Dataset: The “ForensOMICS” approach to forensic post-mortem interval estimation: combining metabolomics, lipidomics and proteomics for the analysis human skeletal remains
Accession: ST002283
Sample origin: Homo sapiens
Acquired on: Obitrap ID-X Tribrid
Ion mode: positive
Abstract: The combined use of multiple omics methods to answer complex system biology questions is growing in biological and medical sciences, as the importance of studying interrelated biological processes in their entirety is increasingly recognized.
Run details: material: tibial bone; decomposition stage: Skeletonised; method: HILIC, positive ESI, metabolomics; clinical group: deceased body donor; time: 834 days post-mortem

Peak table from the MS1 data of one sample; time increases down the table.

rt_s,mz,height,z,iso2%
262,111.0912,1.6e5,-,-
262,532.2388,1.3e5,1,-
262,236.1273,1.2e5,-,-
262,136.0752,9.3e4,-,-
263,762.5311,1.4e5,1,-
263,384.2351,1.3e5,-,-
263,132.1014,9.9e4,-,-
263,115.0749,8.4e4,-,-
263,252.1083,8.4e4,-,-
263,923.6352,7.5e4,-,-
263,553.0190,7.2e4,-,-
265,156.1126,7.5e4,-,-
266,525.0430,1.2e5,-,-
267,459.0844,4.1e5,1,55
267,307.1368,2.5e5,-,-
267,523.0458,2.2e5,-,-
267,371.1921,2.1e5,1,-
267,418.0580,1.8e5,-,-
267,238.0426,1.8e5,-,-
267,242.1127,1.5e5,-,-
267,208.1074,1.3e5,-,-
267,343.0311,1.3e5,-,-
267,268.1283,1.3e5,-,-
267,298.0406,1.2e5,-,-
267,420.0557,1.1e5,-,-
267,279.0691,1.1e5,-,-
267,238.0581,1.0e5,-,-
267,245.1599,9.9e4,-,-
267,562.4811,9.9e4,1,-
267,172.1075,9.6e4,-,-
267,211.1070,8.3e4,-,-
267,240.0407,8.2e4,-,-
267,482.0194,7.3e4,-,-
268,126.0657,2.8e5,-,-
268,296.0427,2.4e5,-,-
268,285.1548,2.2e5,-,-
268,286.1752,1.8e5,-,-
268,128.0813,1.6e5,-,-
268,155.0810,1.3e5,-,-
268,238.1177,9.8e4,-,-
268,369.1765,9.3e4,-,-
268,408.1850,7.8e4,-,-
268,309.0950,7.2e4,-,-
269,271.1756,3.0e5,-,-
269,194.1169,1.6e5,-,-
269,146.9798,1.6e5,-,-
269,173.4610,1.6e5,-,-
269,327.2004,1.3e5,-,-
269,350.1802,1.2e5,-,-
269,511.3259,1.0e5,-,-
269,538.3438,9.8e4,-,-
269,386.2030,9.4e4,-,-
269,549.0607,8.7e4,-,-
269,523.6684,7.7e4,-,-
269,316.1969,1.3e5,-,-
269,478.9738,1.2e5,-,-
269,356.2286,8.0e4,-,-
269,651.1194,7.7e4,-,-
271,329.1921,3.1e5,1,-
271,326.3771,2.8e5,-,-
271,756.0305,2.7e5,1,-
271,734.5215,2.7e5,1,-
271,329.1809,2.6e5,1,-
271,197.0914,2.5e5,-,-
271,948.7159,2.4e5,-,-
271,229.1287,1.8e5,-,-
271,728.5860,1.8e5,-,-
271,992.7421,1.7e5,-,-
271,665.9189,1.7e5,-,-
271,799.5545,1.7e5,-,-
271,687.9319,1.5e5,-,-
271,880.1108,1.5e5,-,-
271,400.2183,1.4e5,-,-
271,456.2444,1.4e5,-,-
271,198.1230,1.4e5,-,-
271,621.8927,1.3e5,-,-
271,721.5050,1.2e5,-,-
271,253.1286,1.2e5,-,-
271,213.1703,1.2e5,-,-
271,312.1655,1.1e5,-,-
271,146.0919,1.1e5,-,-
271,354.2479,9.9e4,-,-
271,109.0756,9.9e4,-,-
271,169.0966,9.8e4,-,-
271,398.2741,9.0e4,-,-
271,866.0950,8.8e4,-,-
271,833.6363,7.8e4,-,-
271,710.4455,7.5e4,-,-
271,685.5631,7.5e4,-,-
272,143.0810,1.9e5,-,-
272,114.1021,1.3e5,-,-
272,351.1633,1.2e5,-,-
273,160.1075,2.1e5,-,-
274,181.1441,3.6e5,1,-
274,195.1598,1.7e5,-,-
274,397.2074,1.2e5,-,-
274,168.0649,1.1e5,-,-
274,212.1022,1.0e5,-,-
274,190.0968,7.7e4,-,-
276,312.1544,1.0e5,-,-
276,281.1213,1.0e5,-,-
277,144.1126,3.8e5,1,-
278,226.1179,2.3e5,-,-
278,463.2268,7.4e4,-,-
278,112.0863,1.5e5,-,-
279,151.0861,2.3e5,-,-
279,173.4600,2.0e5,-,-
279,244.1283,2.0e5,-,-
279,585.3336,1.6e5,1,-
279,422.2006,1.4e5,1,-
279,379.1607,1.3e5,-,-
279,121.0755,1.3e5,-,-
279,112.0501,1.3e5,-,-
279,307.1368,1.1e5,-,-
279,638.9706,1.1e5,-,-
279,181.0966,1.1e5,-,-
279,114.0545,1.0e5,-,-
279,419.1895,9.3e4,-,-
279,361.1476,9.3e4,-,-
279,292.1745,8.4e4,-,-
279,456.1846,7.9e4,-,-
279,383.1921,7.7e4,-,-
279,248.0996,7.5e4,-,-
279,159.0759,1.2e5,-,-
279,158.1170,9.6e4,-,-
281,110.0709,1.2e5,-,-
281,280.1261,1.1e5,-,-
281,341.1812,7.6e4,-,-
282,755.5290,3.7e5,-,-
282,638.4697,3.4e5,-,-
282,748.5346,3.3e5,-,-
282,704.5088,3.3e5,-,-
282,777.5418,2.8e5,-,-
282,170.1282,2.1e5,-,-
282,857.5967,2.0e5,2,-
282,339.1655,1.9e5,1,-
282,538.0096,1.8e5,-,-
282,753.4694,1.6e5,2,-
282,816.6382,1.6e5,-,-
282,821.5681,1.5e5,2,-
282,880.1114,1.5e5,2,-
282,731.9580,1.5e5,-,-
282,285.1548,1.4e5,-,-
282,920.6851,1.4e5,-,-
282,254.0530,1.4e5,-,-
282,652.4097,1.4e5,-,-
282,526.4299,1.4e5,-,-
282,709.9453,1.3e5,-,-
282,365.1430,1.3e5,-,-
282,300.2012,1.3e5,-,-
282,284.1596,1.2e5,-,-
282,165.1017,1.2e5,-,-
282,749.0372,1.2e5,-,-
282,775.4826,1.2e5,2,-
282,555.3521,1.2e5,-,-
282,433.2828,1.1e5,-,-
282,771.0492,1.1e5,-,-
282,477.3088,1.1e5,-,-
282,594.9453,1.1e5,-,-
282,700.5547,1.0e5,1,-
282,744.5811,1.0e5,-,-
282,622.1031,1.0e5,-,-
282,843.5809,9.9e4,1,-
282,141.1017,9.9e4,-,-
282,797.9976,9.6e4,-,-
282,964.7118,9.6e4,1,-
282,536.4020,8.7e4,-,-
282,793.0616,8.3e4,-,-
282,524.4511,8.2e4,-,-
282,453.2446,8.1e4,-,-
282,609.3863,8.0e4,-,-
282,434.2022,7.6e4,-,-
282,729.5903,7.5e4,-,-
282,345.2310,7.3e4,-,-
282,332.3303,7.2e4,-,-
282,512.4144,7.2e4,-,-
282,355.1606,4.2e5,1,-
282,377.1429,2.9e5,1,-
282,170.0919,1.5e5,-,-
282,171.0759,1.2e5,-,-
282,599.8801,1.1e5,-,-
282,378.1747,1.1e5,-,-
282,356.1922,1.0e5,-,-
282,261.1549,8.7e4,-,-
282,292.1262,8.4e4,-,-
282,430.2288,8.1e4,-,-
284,363.1653,1.9e5,-,-
284,385.1479,9.3e4,-,-
285,201.1340,1.6e5,-,-
285,211.1184,7.9e4,-,-
285,371.1922,8.9e4,-,-
286,271.1392,2.9e5,1,-
286,183.0758,2.1e5,-,-
286,329.1920,9.4e4,-,-
286,309.0951,8.3e4,-,-
286,194.1282,3.0e5,1,-
287,492.2443,3.1e5,1,-
287,316.1970,1.2e5,-,-
287,337.1484,8.5e4,-,-
288,266.1104,2.0e5,-,-
288,130.0970,2.6e5,-,-
288,119.0599,1.2e5,-,-
288,113.0835,1.1e5,-,-
289,226.0678,2.4e5,-,-
289,643.4041,2.2e5,-,-
289,731.4565,1.9e5,-,-
289,734.5189,1.7e5,-,-
289,445.2873,9.9e4,-,-
289,636.4439,8.7e4,-,-
289,656.5286,8.7e4,-,-
289,533.8404,7.7e4,-,-
289,945.6487,7.3e4,-,-
289,442.2287,1.7e5,-,-
291,173.4609,4.0e5,-,-
291,245.1599,2.3e5,-,-
291,468.2440,2.2e5,-,-
291,311.1703,2.0e5,-,-
291,129.0783,2.0e5,-,-
291,552.3498,1.9e5,-,-
291,244.1283,1.8e5,-,-
291,643.9058,1.6e5,-,-
291,194.1169,1.5e5,-,-
291,599.8795,1.3e5,-,-
291,256.1282,1.2e5,-,-
291,155.1285,1.2e5,-,-
291,577.8668,1.2e5,-,-
291,583.4083,1.1e5,-,-
291,790.5255,1.0e5,-,-
291,773.6147,9.7e4,-,-
291,105.0654,9.6e4,-,-
291,187.1257,9.6e4,-,-
291,513.3014,9.6e4,-,-
291,208.1324,9.4e4,-,-
291,295.1368,8.9e4,-,-
291,490.2261,8.8e4,-,-
291,865.5943,8.7e4,-,-
291,367.1970,8.2e4,-,-
291,130.1617,8.2e4,-,-
291,464.2979,7.6e4,-,-
291,863.5343,7.4e4,-,-
291,157.0966,7.4e4,-,-
292,171.1486,2.8e5,-,-
292,312.1543,2.6e5,1,-
292,111.0548,1.4e5,-,-
293,245.1851,1.5e5,-,-
294,314.1562,2.0e5,-,-
295,199.1070,2.0e5,-,-
295,256.1534,2.0e5,-,-
295,241.1286,1.6e5,-,-
295,174.1231,1.2e5,-,-
295,200.1023,8.6e4,-,-
296,252.0946,3.3e5,-,-
296,212.1022,3.3e5,1,-
296,279.1693,2.4e5,1,-
296,245.1235,1.7e5,-,-
296,136.0864,1.3e5,-,-
296,290.1812,1.1e5,-,-
296,230.1127,1.1e5,-,-
296,352.1585,1.1e5,-,-
296,330.1760,1.0e5,-,-
296,330.1648,9.7e4,-,-
296,483.8767,9.1e4,-,-
296,131.0810,1.2e5,-,-
296,139.0861,9.1e4,-,-
296,218.1379,8.4e4,-,-
296,213.0862,8.3e4,-,-
296,185.0914,7.4e4,-,-
297,389.1019,2.5e5,-,-
297,287.1625,2.4e5,-,-
297,572.1569,2.1e5,-,-
297,104.1066,2.0e5,-,-
297,534.2190,1.1e5,-,-
297,269.1599,8.8e4,-,-
297,222.0189,8.5e4,-,-
298,242.1160,1.3e5,-,-
299,313.1497,8.5e4,-,-
299,297.1184,7.8e4,-,-
300,297.1547,2.1e5,-,-
300,285.1548,1.1e5,-,-
300,385.1713,8.9e4,-,-
300,721.5050,8.3e4,-,-
301,270.1440,3.2e5,1,-
301,319.1367,1.9e5,-,-
301,206.0917,1.2e5,-,-
301,880.1114,1.2e5,-,-
301,902.1244,1.2e5,-,-
301,422.2006,1.1e5,-,-
301,355.2083,1.1e5,-,-
301,307.1368,1.1e5,-,-
301,727.0226,1.1e5,-,-
301,396.1850,8.2e4,-,-
301,115.0861,8.1e4,-,-
301,342.2127,7.8e4,-,-
301,666.1293,7.6e4,-,-
301,848.5120,7.6e4,-,-
301,328.1968,7.3e4,-,-
303,179.1173,2.9e5,1,-
303,427.2291,2.3e5,1,-
303,400.2183,8.8e4,-,-
303,292.1259,8.0e4,-,-
303,152.0813,8.0e4,-,-
303,141.1017,7.6e4,-,-
304,330.2126,7.3e4,-,-
304,383.1921,7.2e4,-,-
305,449.2113,1.6e5,-,-
306,514.2258,3.3e5,1,-
306,478.1897,3.3e5,1,-
306,475.2175,1.2e5,1,-
306,456.2081,1.7e5,1,-
306,283.1391,1.0e5,-,-
308,341.1812,1.8e5,-,-
308,267.1442,1.5e5,-,-
308,159.0271,1.4e5,-,-
308,185.1390,1.1e5,-,-
308,363.1633,8.7e4,-,-
310,364.1585,8.7e4,-,-
310,734.5222,2.2e5,1,-
310,173.4596,1.6e5,-,-
310,858.0983,1.5e5,-,-
310,325.1495,1.4e5,-,-
310,622.4396,1.1e5,-,-
310,222.1230,1.0e5,-,-
310,651.4537,9.4e4,-,-
310,180.1013,9.1e4,-,-
310,797.9969,8.8e4,-,-
310,267.1119,8.0e4,-,-
310,192.1125,7.5e4,-,-
310,278.1103,7.5e4,-,-
312,254.1127,9.5e4,-,-
313,174.1231,2.8e5,1,-
313,253.1286,1.4e5,-,-
313,271.1392,4.2e5,1,-
314,112.0501,1.2e5,-,-
314,384.1985,1.0e5,-,-
314,136.0476,8.6e4,-,-
314,344.1921,7.6e4,-,-
316,136.0501,7.2e4,-,-
316,151.0861,8.2e4,-,-
319,226.0791,9.1e4,-,-
319,197.0914,8.3e4,-,-
319,397.1711,8.0e4,-,-
320,214.1179,2.1e5,-,-
320,236.0998,9.3e4,-,-
320,380.1924,8.8e4,-,-
322,792.5608,2.4e5,-,-
322,298.1388,2.3e5,-,-
322,337.1473,2.2e5,-,-
322,286.1864,1.5e5,-,-
322,660.9844,1.5e5,-,-
322,110.0596,1.4e5,-,-
322,315.1653,1.2e5,-,-
322,524.3730,1.1e5,-,-
322,427.2292,1.0e5,-,-
322,721.5051,9.8e4,1,-
322,820.0099,9.6e4,-,-
322,636.4444,9.3e4,-,-
322,401.2139,8.8e4,-,-
322,128.0814,8.6e4,-,-
322,252.0948,8.4e4,-,-
322,863.5339,7.8e4,2,-
322,505.2374,7.5e4,-,-
322,410.2029,7.4e4,-,-
322,408.3679,7.2e4,-,-
323,121.0643,3.3e5,-,-
323,201.1339,1.8e5,-,-
325,378.1766,9.5e4,-,-
325,185.1391,8.5e4,-,-
326,323.1318,1.0e5,-,-
328,268.1033,3.9e5,1,-
328,156.1127,1.7e5,-,-
328,429.2450,1.0e5,-,-
328,105.1036,9.2e4,-,-
328,316.1607,7.7e4,-,-
329,342.1767,2.1e5,-,-
329,426.2345,2.0e5,-,-
329,286.2230,1.3e5,-,-
329,325.1498,1.3e5,-,-
329,338.1427,1.3e5,-,-
329,299.1342,9.8e4,-,-
330,448.2162,1.8e5,-,-
332,146.0808,1.0e5,-,-
334,171.1235,2.0e5,-,-
334,583.4087,1.1e5,-,-
334,297.1548,1.1e5,-,-
334,641.3601,8.7e4,-,-
334,182.0530,8.4e4,-,-
334,308.1208,8.1e4,-,-
334,425.2501,7.8e4,-,-
336,344.2272,3.4e5,-,-
336,309.1160,3.1e5,1,-
336,835.5838,2.8e5,1,-
336,712.5062,2.5e5,-,-
336,505.8899,2.5e5,-,-
336,857.5964,2.3e5,2,-
336,799.5553,2.1e5,-,-
336,304.2990,2.1e5,-,-
336,756.5321,2.0e5,-,-
336,367.1973,2.0e5,-,-
336,731.9584,1.9e5,-,-
336,327.2004,1.9e5,-,-
